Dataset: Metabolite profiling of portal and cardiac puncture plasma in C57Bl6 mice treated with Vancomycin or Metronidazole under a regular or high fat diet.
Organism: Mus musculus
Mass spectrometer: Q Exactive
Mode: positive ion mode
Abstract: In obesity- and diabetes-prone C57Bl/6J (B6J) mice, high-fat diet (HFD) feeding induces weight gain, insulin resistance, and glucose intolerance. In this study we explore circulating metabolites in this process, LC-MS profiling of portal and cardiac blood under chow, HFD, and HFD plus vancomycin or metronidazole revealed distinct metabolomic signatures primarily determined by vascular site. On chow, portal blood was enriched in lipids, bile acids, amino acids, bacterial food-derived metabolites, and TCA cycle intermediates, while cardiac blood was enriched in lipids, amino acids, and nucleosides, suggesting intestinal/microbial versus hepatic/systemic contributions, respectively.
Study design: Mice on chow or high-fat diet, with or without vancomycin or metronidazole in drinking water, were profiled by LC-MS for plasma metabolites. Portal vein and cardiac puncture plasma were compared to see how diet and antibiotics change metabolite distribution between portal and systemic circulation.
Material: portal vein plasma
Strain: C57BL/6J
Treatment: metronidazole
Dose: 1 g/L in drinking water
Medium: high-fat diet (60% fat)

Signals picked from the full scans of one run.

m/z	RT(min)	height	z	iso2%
444.255	1.79	4.5e5	-	-
83.084	1.79	4.5e5	-	-
520.506	1.79	4.1e5	-	-
336.199	1.79	3.6e5	-	-
655.271	1.79	3.6e5	-	-
483.292	1.79	3.3e5	-	-
298.199	1.79	2.9e5	-	-
168.101	1.79	2.8e5	-	-
397.254	1.79	2.8e5	-	-
219.100	1.79	2.7e5	-	-
626.263	1.79	2.6e5	-	-
232.153	1.80	1.4e6	-	-
376.193	1.80	1.3e6	-	-
313.139	1.80	1.3e6	-	-
269.127	1.80	9.5e5	-	-
237.111	1.80	9.4e5	-	-
538.517	1.80	7.5e5	1	-
330.188	1.80	6.3e5	-	-
359.240	1.80	5.6e5	-	-
284.192	1.80	5.1e5	-	-
133.100	1.80	4.4e5	-	-
185.128	1.80	4.2e5	-	-
311.219	1.80	3.7e5	-	-
395.164	1.80	2.6e5	-	-
469.238	1.80	1.3e6	1	-
341.230	1.80	7.4e5	-	-
508.309	1.80	7.2e5	-	-
423.196	1.80	6.1e5	-	-
362.178	1.80	4.8e5	-	-
268.153	1.80	4.3e5	-	-
508.205	1.80	4.0e5	-	-
365.191	1.80	3.5e5	-	-
316.209	1.80	2.3e5	-	-
401.214	1.80	3.1e6	1	-
387.199	1.80	2.1e6	-	-
329.193	1.80	1.5e6	-	-
419.225	1.80	1.3e6	-	-
120.088	1.80	1.0e6	-	-
455.222	1.80	1.0e6	1	-
254.137	1.80	9.1e5	-	-
390.245	1.80	6.3e5	-	-
355.146	1.80	3.9e5	-	-
480.210	1.80	3.5e5	-	-
421.229	1.80	3.1e5	-	-
279.193	1.80	2.9e5	-	-
515.318	1.80	2.8e5	-	-
422.235	1.81	2.1e6	1	-
256.153	1.81	1.8e6	-	-
155.106	1.81	1.6e6	-	-
299.183	1.81	1.6e6	1	-
227.163	1.81	1.0e6	-	-
109.101	1.81	9.3e5	-	-
441.207	1.81	8.8e5	-	-
270.168	1.81	7.6e5	-	-
642.259	1.81	6.8e5	-	-
462.267	1.81	6.3e5	-	-
181.121	1.81	4.9e5	-	-
359.204	1.81	4.6e5	-	-
207.137	1.81	3.9e5	-	-
522.324	1.81	3.8e5	-	-
408.256	1.81	3.3e5	-	-
240.121	1.81	3.2e5	-	-
81.069	1.81	2.9e5	-	-
313.162	1.81	2.8e5	-	-
83.616	1.81	2.8e5	-	-
256.225	1.81	2.7e5	-	-
278.194	1.81	1.4e6	-	-
223.131	1.81	1.4e6	-	-
260.184	1.81	1.3e6	1	-
295.115	1.81	1.2e6	-	-
369.222	1.81	8.2e5	-	-
287.147	1.81	8.1e5	-	-
373.219	1.81	6.8e5	-	-
173.116	1.81	6.0e5	-	-
175.096	1.81	5.2e5	-	-
322.183	1.81	5.1e5	-	-
282.168	1.81	4.0e5	-	-
224.135	1.81	4.0e5	-	-
307.188	1.81	2.1e5	-	-
437.190	1.82	2.0e6	1	-
245.173	1.82	1.9e6	-	-
460.266	1.82	1.8e6	-	-
157.085	1.82	1.4e6	-	-
397.198	1.82	1.3e6	-	-
225.147	1.82	1.3e6	-	-
107.085	1.82	6.4e5	-	-
133.064	1.82	5.9e5	-	-
332.241	1.82	5.8e5	-	-
147.064	1.82	3.7e5	-	-
427.229	1.82	3.2e5	-	-
639.775	1.82	3.1e5	-	-
302.194	1.82	3.1e5	-	-
454.170	1.82	2.9e5	-	-
378.282	1.82	2.5e6	-	-
309.165	1.82	8.3e5	-	-
283.150	1.82	8.0e5	-	-
272.184	1.82	6.0e5	-	-
459.256	1.82	3.6e5	-	-
275.256	1.82	3.3e5	-	-
308.292	1.82	3.0e5	-	-
